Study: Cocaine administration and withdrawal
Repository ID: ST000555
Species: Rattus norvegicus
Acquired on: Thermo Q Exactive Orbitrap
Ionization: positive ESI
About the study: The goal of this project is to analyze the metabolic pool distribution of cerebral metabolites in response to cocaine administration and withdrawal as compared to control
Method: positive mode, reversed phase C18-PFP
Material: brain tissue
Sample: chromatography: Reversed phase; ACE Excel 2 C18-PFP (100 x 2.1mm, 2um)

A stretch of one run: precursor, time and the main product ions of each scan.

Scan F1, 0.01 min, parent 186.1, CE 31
# DOMINANT
167.1 / 169.1 / 170.0
# MAJOR
110.1 / 168.3
# MINOR
120.1 / 123.2 / 143.0 / 151.1 / 157.0

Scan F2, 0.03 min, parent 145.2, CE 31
# DOMINANT
85.1 / 127.1
# MINOR
99.1 / 103.2
# TRACE
86.2 / 98.2 / 102.0

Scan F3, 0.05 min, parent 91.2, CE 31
# DOMINANT
73.1
# TRACE
91.1

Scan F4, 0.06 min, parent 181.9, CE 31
# DOMINANT
134.1
# MAJOR
133.2 / 135.1 / 164.0
# MINOR
136.2 / 154.1 / 163.1
# TRACE
153.1 / 162.1 / 165.1

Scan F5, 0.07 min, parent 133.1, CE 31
# DOMINANT
73.1 / 101.1
# MAJOR
86.1
# MINOR
87.1 / 97.1 / 105.1 / 114.1 / 115.1
# TRACE
89.0 / 104.1

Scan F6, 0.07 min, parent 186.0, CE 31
# DOMINANT
169.1 / 170.0
# MAJOR
110.1 / 167.1 / 168.2
# MINOR
120.1 / 123.2 / 139.1 / 143.1 / 157.1

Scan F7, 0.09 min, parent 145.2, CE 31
# DOMINANT
85.1 / 127.0
# MINOR
86.1 / 99.1 / 103.2
# TRACE
98.1 / 102.0

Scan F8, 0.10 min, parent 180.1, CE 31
# DOMINANT
134.2 / 163.2
# MAJOR
133.1 / 162.0
# MINOR
132.1 / 135.1 / 151.0 / 152.1 / 161.3
# TRACE
123.3

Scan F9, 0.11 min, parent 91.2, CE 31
# DOMINANT
73.1
# TRACE
59.2 / 63.3 / 74.2

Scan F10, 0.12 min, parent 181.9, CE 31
# DOMINANT
134.1
# MAJOR
133.1 / 135.1
# MINOR
136.1 / 154.1 / 163.2 / 164.0
# TRACE
153.2 / 162.1 / 165.0

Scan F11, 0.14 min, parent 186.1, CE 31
# DOMINANT
169.1 / 170.0
# MAJOR
110.1 / 167.1 / 168.3
# MINOR
120.0 / 123.1 / 143.0 / 151.1 / 157.1

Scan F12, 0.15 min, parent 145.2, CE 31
# DOMINANT
85.1 / 127.1
# MINOR
86.2 / 99.1 / 103.1
# TRACE
98.1 / 102.0 / 126.0

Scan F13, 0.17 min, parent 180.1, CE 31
# DOMINANT
134.1 / 163.1
# MAJOR
133.1 / 162.0
# MINOR
132.2 / 135.1 / 151.0 / 152.1 / 161.1
# TRACE
138.2

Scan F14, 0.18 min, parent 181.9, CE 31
# DOMINANT
134.1
# MAJOR
133.1 / 135.1
# MINOR
136.2 / 154.1 / 163.1 / 164.0
# TRACE
153.1 / 162.0 / 165.1

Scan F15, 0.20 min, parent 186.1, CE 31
# DOMINANT
167.1 / 169.0 / 170.0
# MAJOR
110.2 / 168.2
# MINOR
120.0 / 123.1 / 139.2 / 143.0 / 151.1

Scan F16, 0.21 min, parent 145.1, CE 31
# DOMINANT
85.1 / 127.0
# MINOR
86.1 / 98.2 / 99.1 / 103.2
# TRACE
102.0 / 126.1

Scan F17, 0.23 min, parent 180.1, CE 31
# DOMINANT
163.1
# MAJOR
133.1 / 134.1 / 162.0
# MINOR
132.3 / 135.2 / 151.0 / 152.1 / 161.1
# TRACE
105.1

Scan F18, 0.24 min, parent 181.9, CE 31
# DOMINANT
134.1
# MAJOR
133.1 / 135.1
# MINOR
136.1 / 154.1 / 163.2 / 164.0
# TRACE
153.0 / 162.0 / 165.1

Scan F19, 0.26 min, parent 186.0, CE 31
# DOMINANT
167.1 / 169.1 / 170.1
# MAJOR
110.1 / 123.1 / 168.2
# MINOR
139.1 / 143.1 / 151.2 / 157.2

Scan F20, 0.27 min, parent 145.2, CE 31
# DOMINANT
85.1 / 127.0
# MINOR
86.2 / 99.2 / 103.2
# TRACE
98.1 / 102.0

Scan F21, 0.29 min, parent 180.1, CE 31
# DOMINANT
134.1 / 163.1
# MAJOR
133.1 / 162.0
# MINOR
132.2 / 135.1 / 151.0 / 152.1 / 161.1
# TRACE
153.1

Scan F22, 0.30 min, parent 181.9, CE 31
# DOMINANT
134.1
# MAJOR
133.1 / 135.1 / 164.0
# MINOR
136.1 / 154.1 / 163.1
# TRACE
123.1 / 162.1 / 165.1

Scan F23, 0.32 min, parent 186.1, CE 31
# DOMINANT
167.1 / 169.1 / 170.0
# MAJOR
110.1 / 123.2 / 168.3
# MINOR
139.1 / 142.9 / 151.1 / 157.1

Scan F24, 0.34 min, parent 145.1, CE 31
# DOMINANT
85.1 / 127.1
# MINOR
86.1 / 99.1 / 102.1 / 103.2 / 126.3
# TRACE
98.1 / 117.1

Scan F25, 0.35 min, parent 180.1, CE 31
# DOMINANT
134.1 / 163.1
# MAJOR
133.1 / 162.1
# MINOR
132.1 / 135.2 / 151.0 / 152.1 / 161.1
# TRACE
147.0

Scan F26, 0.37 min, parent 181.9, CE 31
# DOMINANT
134.2
# MAJOR
133.2 / 135.1 / 164.0
# MINOR
136.1 / 154.2 / 163.1
# TRACE
153.2 / 162.0 / 165.0

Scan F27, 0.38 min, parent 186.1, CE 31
# DOMINANT
167.1 / 169.0 / 170.1
# MAJOR
110.1 / 168.3
# MINOR
123.2 / 139.2 / 143.0 / 151.1 / 157.1

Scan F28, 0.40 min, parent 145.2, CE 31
# DOMINANT
85.1 / 127.0
# MINOR
86.1 / 99.1 / 103.2
# TRACE
98.2 / 102.1 / 117.2 / 128.1

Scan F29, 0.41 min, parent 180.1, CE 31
# DOMINANT
133.1 / 134.2 / 163.1
# MAJOR
162.1
# MINOR
132.1 / 135.2 / 151.0 / 152.1 / 161.3
# TRACE
145.1

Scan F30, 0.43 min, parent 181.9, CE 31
# DOMINANT
134.2
# MAJOR
133.2 / 135.1 / 164.0
# MINOR
136.1 / 154.2 / 163.2
# TRACE
153.3 / 162.1 / 165.1

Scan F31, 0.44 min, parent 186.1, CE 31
# DOMINANT
167.1 / 169.1 / 170.0
# MAJOR
110.1 / 168.3
# MINOR
123.2 / 139.1 / 142.9 / 151.0 / 157.2

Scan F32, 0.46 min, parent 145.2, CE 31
# DOMINANT
85.1 / 127.1
# MINOR
99.1 / 103.2
# TRACE
86.2 / 98.3 / 102.0 / 126.2 / 128.1

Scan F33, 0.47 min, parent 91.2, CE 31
# DOMINANT
73.2
# TRACE
72.1

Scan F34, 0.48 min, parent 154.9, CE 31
# DOMINANT
136.0 / 137.1
# MAJOR
93.2 / 109.1 / 122.1
# MINOR
95.1 / 110.1 / 113.1 / 126.1 / 127.1

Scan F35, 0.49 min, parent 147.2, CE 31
# DOMINANT
129.1
# MAJOR
72.1 / 75.2
# MINOR
112.1 / 130.1
# TRACE
58.1 / 73.2

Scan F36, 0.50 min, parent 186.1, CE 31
# DOMINANT
169.1 / 170.0
# MAJOR
110.2 / 167.1 / 168.3
# MINOR
104.2 / 120.1 / 123.1 / 142.9 / 157.1

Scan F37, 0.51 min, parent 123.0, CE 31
# DOMINANT
81.1
# MAJOR
79.1 / 95.1
# MINOR
57.1 / 67.2 / 93.0 / 94.2 / 104.2 / 105.1 / 114.7

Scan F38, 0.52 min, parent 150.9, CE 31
# DOMINANT
133.0
# MAJOR
107.1
# MINOR
109.2 / 123.1 / 132.2
# TRACE
93.2

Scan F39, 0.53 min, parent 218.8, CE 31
# DOMINANT
200.9
# TRACE
218.9

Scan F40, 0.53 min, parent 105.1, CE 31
# DOMINANT
87.2

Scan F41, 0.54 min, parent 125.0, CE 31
# DOMINANT
115.3
# MAJOR
97.1
# MINOR
81.0 / 82.2 / 85.0 / 96.2 / 99.2 / 106.5 / 109.1 / 125.2

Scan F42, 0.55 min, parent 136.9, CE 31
# DOMINANT
117.9
# MAJOR
119.0
# MINOR
93.1 / 95.2 / 108.0 / 109.1
# TRACE
81.1 / 94.1 / 116.1 / 127.8

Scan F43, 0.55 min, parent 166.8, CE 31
# DOMINANT
149.0
# MAJOR
120.1 / 121.2 / 123.1 / 136.7 / 139.1 / 148.0 / 157.8
# MINOR
107.1 / 138.1

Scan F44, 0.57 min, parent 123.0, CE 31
# DOMINANT
81.1
# MINOR
57.2 / 67.3 / 79.1 / 94.5 / 95.2 / 104.9 / 123.1
# TRACE
93.2 / 106.2

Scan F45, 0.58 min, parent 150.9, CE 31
# DOMINANT
132.9
# MINOR
107.2 / 109.2 / 123.1 / 126.9

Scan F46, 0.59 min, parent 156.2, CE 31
# DOMINANT
110.1

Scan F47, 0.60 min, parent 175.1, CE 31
# DOMINANT
157.1 / 158.1
# MAJOR
60.1 / 116.1 / 130.1
# MINOR
70.2 / 112.1
# TRACE
72.1 / 114.2 / 140.1

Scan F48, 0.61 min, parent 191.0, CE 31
# DOMINANT
123.0

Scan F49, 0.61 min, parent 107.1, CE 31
# DOMINANT
60.2 / 107.0
# MAJOR
88.2 / 89.2
# MINOR
79.2

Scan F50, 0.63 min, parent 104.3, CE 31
# DOMINANT
60.2
# MAJOR
104.2
# TRACE
58.1 / 61.3

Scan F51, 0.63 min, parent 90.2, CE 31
# DOMINANT
72.1

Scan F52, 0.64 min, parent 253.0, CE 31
# DOMINANT
234.1
# MINOR
90.1 / 126.1 / 128.1 / 193.0 / 211.0 / 235.1
# TRACE
127.1 / 130.1 / 148.1

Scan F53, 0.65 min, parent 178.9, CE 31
# DOMINANT
160.2
# MAJOR
150.1 / 161.2
# MINOR
90.2 / 100.1 / 118.2 / 121.1 / 142.3 / 146.1 / 151.1

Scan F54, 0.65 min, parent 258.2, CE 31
# DOMINANT
104.2

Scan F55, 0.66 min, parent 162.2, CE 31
# DOMINANT
60.1 / 103.1
# MAJOR
102.2
# MINOR
85.1
# TRACE
61.2 / 104.1

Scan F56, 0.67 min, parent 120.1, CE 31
# DOMINANT
74.1 / 102.1

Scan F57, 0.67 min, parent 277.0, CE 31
# DOMINANT
90.1
# MINOR
259.2

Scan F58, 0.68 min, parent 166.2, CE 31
# DOMINANT
75.1 / 149.1
# MAJOR
74.1
# MINOR
56.2 / 131.1 / 147.9
# TRACE
102.2 / 120.0

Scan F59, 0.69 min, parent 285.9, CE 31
# DOMINANT
268.1
# TRACE
90.1

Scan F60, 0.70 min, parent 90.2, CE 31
# DOMINANT
61.9 / 72.1
# MINOR
60.9

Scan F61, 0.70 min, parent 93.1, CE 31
# DOMINANT
75.2
# MINOR
57.2

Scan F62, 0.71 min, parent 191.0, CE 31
# DOMINANT
93.0
# MINOR
75.2 / 99.0
# TRACE
57.1

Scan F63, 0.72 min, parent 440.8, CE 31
# DOMINANT
261.0 / 422.9
# MAJOR
278.9
# MINOR
324.5 / 325.1 / 342.7
# TRACE
224.8 / 341.9 / 387.0

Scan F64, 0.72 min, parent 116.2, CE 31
# DOMINANT
70.1

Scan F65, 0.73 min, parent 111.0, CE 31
# DOMINANT
83.1
# MAJOR
111.1
# MINOR
68.2 / 69.3 / 81.2 / 82.1

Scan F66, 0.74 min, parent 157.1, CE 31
# DOMINANT
111.1
# TRACE
112.1 / 139.1

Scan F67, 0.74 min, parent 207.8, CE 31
# DOMINANT
88.1
# MAJOR
109.1 / 189.1 / 190.1
# MINOR
133.1 / 134.1 / 161.1 / 162.1 / 164.2 / 179.1

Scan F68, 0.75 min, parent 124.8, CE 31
# DOMINANT
97.2 / 107.2
# MAJOR
81.1 / 82.2 / 96.3 / 106.1
# MINOR
57.1 / 67.2 / 68.1 / 69.2

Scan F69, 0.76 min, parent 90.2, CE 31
# DOMINANT
72.1
# MINOR
62.1
# TRACE
55.2 / 58.2

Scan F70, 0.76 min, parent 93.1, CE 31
# DOMINANT
75.2
# MINOR
57.2

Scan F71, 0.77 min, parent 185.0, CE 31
# DOMINANT
93.1
# MINOR
75.1 / 110.1 / 139.1 / 142.1 / 157.2 / 167.1
# TRACE
86.2 / 149.0 / 166.2

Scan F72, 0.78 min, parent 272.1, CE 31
# DOMINANT
254.9
# MINOR
93.1

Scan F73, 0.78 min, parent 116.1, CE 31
# DOMINANT
70.1

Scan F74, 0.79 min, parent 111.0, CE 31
# DOMINANT
83.2 / 93.1
# MAJOR
69.2
# MINOR
55.2 / 67.1 / 68.2 / 81.9 / 111.2
# TRACE
94.1 / 95.1

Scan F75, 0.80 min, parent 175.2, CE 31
# DOMINANT
112.1 / 129.0
# MAJOR
157.1
# MINOR
130.1
# TRACE
70.2 / 113.2 / 115.1 / 116.2 / 158.2

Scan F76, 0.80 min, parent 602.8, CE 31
# DOMINANT
325.0 / 486.7
# MAJOR
504.6 / 584.8
# MINOR
324.3 / 342.9 / 422.9 / 441.0 / 485.6
# TRACE
261.0

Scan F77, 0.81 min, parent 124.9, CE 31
# DOMINANT
97.1 / 107.1
# MAJOR
81.2 / 106.0
# MINOR
68.2 / 69.1 / 82.1 / 83.2 / 96.1 / 125.2

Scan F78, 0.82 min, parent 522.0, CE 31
# DOMINANT
486.7
# MAJOR
325.0
# MINOR
324.3 / 342.8 / 485.9 / 504.5

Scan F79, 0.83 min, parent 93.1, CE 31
# DOMINANT
75.2
# MINOR
57.1

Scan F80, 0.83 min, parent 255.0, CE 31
# DOMINANT
123.1

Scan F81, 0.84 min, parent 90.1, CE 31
# DOMINANT
72.1
# MAJOR
61.5 / 62.2
# TRACE
60.4

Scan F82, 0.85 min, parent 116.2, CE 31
# DOMINANT
70.1
# TRACE
97.1

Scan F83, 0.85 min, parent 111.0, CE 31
# DOMINANT
83.1 / 93.1
# MAJOR
69.2 / 111.2
# MINOR
55.2 / 67.4 / 68.3 / 82.0
# TRACE
65.1 / 95.0

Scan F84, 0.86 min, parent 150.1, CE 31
# DOMINANT
132.0 / 150.1
# MAJOR
123.2 / 131.1 / 133.2
# MINOR
103.2 / 104.1 / 109.1 / 121.3 / 122.0

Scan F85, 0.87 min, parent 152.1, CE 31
# DOMINANT
107.1
# MAJOR
121.1 / 123.2 / 135.1
# MINOR
93.2 / 108.1 / 109.2 / 124.2 / 133.1 / 134.1

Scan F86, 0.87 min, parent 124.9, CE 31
# DOMINANT
97.1 / 107.1
# MAJOR
81.2 / 96.1 / 106.1
# MINOR
68.2 / 82.1 / 83.1 / 95.2 / 125.2

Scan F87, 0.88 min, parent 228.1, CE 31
# DOMINANT
156.1 / 182.1 / 210.0
# MINOR
110.2 / 183.2
# TRACE
157.1 / 211.1

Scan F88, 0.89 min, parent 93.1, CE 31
# DOMINANT
75.2
# MINOR
57.1

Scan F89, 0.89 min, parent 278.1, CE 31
# DOMINANT
260.1

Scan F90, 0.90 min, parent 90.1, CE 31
# DOMINANT
72.1
# MAJOR
61.8
# TRACE
60.2 / 73.2

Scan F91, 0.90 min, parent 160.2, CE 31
# DOMINANT
60.2 / 101.0
# MINOR
83.1
# TRACE
102.1 / 142.1

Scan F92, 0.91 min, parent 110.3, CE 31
# DOMINANT
93.1
# MINOR
82.1 / 83.0
# TRACE
67.2 / 68.2 / 81.1

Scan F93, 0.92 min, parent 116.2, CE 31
# DOMINANT
70.1
# TRACE
97.1

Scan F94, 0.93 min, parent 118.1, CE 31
# DOMINANT
72.2

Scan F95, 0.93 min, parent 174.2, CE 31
# DOMINANT
114.1
# MINOR
155.8
# TRACE
70.1 / 112.1

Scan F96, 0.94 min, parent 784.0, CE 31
# DOMINANT
324.9 / 486.7
# MINOR
271.1 / 289.0 / 485.9 / 504.6 / 648.8 / 666.7
# TRACE
648.2

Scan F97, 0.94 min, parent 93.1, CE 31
# DOMINANT
75.1
# MINOR
57.1

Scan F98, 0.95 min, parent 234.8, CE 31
# DOMINANT
118.1
# MAJOR
217.1
# MINOR
179.1 / 190.0 / 216.0
# TRACE
72.2 / 189.2 / 191.1 / 205.0 / 207.0

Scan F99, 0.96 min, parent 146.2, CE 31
# DOMINANT
87.1 / 104.1 / 128.1
# MAJOR
86.1 / 129.0
# MINOR
60.1 / 127.0
# TRACE
85.3 / 88.1 / 105.2

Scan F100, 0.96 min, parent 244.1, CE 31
# DOMINANT
112.2

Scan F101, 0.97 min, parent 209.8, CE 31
# DOMINANT
139.1 / 163.0 / 164.1 / 173.1 / 191.0 / 192.1
# MAJOR
166.1 / 167.1
# MINOR
112.2 / 120.1

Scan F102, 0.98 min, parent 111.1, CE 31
# DOMINANT
84.2 / 94.1
# MINOR
55.5 / 69.4 / 82.2 / 83.1 / 93.0 / 95.2 / 111.2

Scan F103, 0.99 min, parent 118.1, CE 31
# DOMINANT
72.1

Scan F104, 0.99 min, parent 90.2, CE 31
# DOMINANT
72.1
# MAJOR
62.1
# MINOR
60.3 / 61.3
# TRACE
73.2

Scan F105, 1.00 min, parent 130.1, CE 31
# DOMINANT
84.1
# MAJOR
112.0

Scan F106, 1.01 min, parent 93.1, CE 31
# DOMINANT
75.2
# MINOR
57.1

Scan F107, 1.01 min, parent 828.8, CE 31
# DOMINANT
381.4 / 811.1
# MAJOR
606.1 / 648.8 / 712.1 / 764.9
# MINOR
270.8 / 289.9 / 807.9

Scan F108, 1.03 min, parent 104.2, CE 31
# DOMINANT
62.1 / 86.1
# MINOR
87.2

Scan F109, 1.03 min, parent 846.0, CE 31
# DOMINANT
486.5 / 810.8 / 828.7
# MAJOR
648.4 / 666.8
# MINOR
324.9 / 462.0 / 504.9 / 544.5 / 753.3

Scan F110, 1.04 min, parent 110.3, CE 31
# DOMINANT
93.1
# MINOR
67.1 / 68.2 / 81.2 / 82.0 / 83.1
# TRACE
88.1 / 95.2

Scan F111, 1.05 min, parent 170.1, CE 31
# DOMINANT
124.2
# MINOR
153.0

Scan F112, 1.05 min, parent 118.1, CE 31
# DOMINANT
72.1
# TRACE
100.2

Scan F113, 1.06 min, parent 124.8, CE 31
# DOMINANT
97.0
# MINOR
125.1

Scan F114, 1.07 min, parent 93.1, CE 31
# DOMINANT
75.0
# MINOR
57.1

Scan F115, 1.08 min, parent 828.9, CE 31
# DOMINANT
486.8 / 648.7
# MAJOR
325.1 / 666.9 / 799.3 / 810.8
# MINOR
288.9 / 450.8 / 486.1 / 504.5

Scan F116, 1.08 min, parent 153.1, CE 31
# DOMINANT
136.1
# MINOR
107.1
# TRACE
125.1

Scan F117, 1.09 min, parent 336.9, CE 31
# DOMINANT
169.2

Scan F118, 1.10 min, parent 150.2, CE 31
# DOMINANT
133.0
# MAJOR
104.1
